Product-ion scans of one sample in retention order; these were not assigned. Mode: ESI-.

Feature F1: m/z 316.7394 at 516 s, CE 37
mz,intensity
112.9856,100
126.9051,5
180.9733,5
316.7395,18

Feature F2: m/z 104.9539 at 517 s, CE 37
mz,intensity
57.4785,87
60.5951,90
62.1821,100

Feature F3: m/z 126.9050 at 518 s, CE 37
mz,intensity
126.9051,100

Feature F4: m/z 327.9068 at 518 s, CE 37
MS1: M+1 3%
mz,intensity
126.9051,100

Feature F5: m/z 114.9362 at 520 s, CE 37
mz,intensity
68.8849,2
73.0409,5
114.9363,100

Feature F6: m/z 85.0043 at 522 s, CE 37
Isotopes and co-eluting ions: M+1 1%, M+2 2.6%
mz,intensity
57.9933,7
72.9215,1
85.0044,100

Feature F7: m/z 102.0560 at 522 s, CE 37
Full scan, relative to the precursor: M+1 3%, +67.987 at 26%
mz,intensity
59.0135,24
60.1358,28
71.2594,100
97.3910,27
102.0560,59

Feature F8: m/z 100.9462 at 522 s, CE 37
mz,intensity
57.0343,1
84.9514,4
100.9463,100

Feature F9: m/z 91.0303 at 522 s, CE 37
mz,intensity
50.0033,15
73.4257,7
73.4792,6
91.0301,100

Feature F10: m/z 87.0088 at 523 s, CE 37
mz,intensity
55.1020,76
62.9891,84
66.0582,100

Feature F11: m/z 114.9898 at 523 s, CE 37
mz,intensity
71.0290,100
73.0407,24
90.8908,15

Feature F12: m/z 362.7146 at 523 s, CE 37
mz,intensity
126.9052,74
142.1558,4
223.2243,4
270.9426,3
358.0061,3
362.7153,100

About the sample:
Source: Mus musculus
MS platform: Thermo Q Exactive Plus Orbitrap
Sample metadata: treatment: 5 mM glutamine resupply after glutamine-free medium; genotype: GLS2 knockout; material: primary hepatocytes; time: 60 min after glutamine; chromatography: Other; HILICpak VT50 2D column (150 mm x 2.0 mm, 5 µm particle size, Shodex, Japan)
Dataset: GLS2KO vs WT mouse hepatocytes
Accession: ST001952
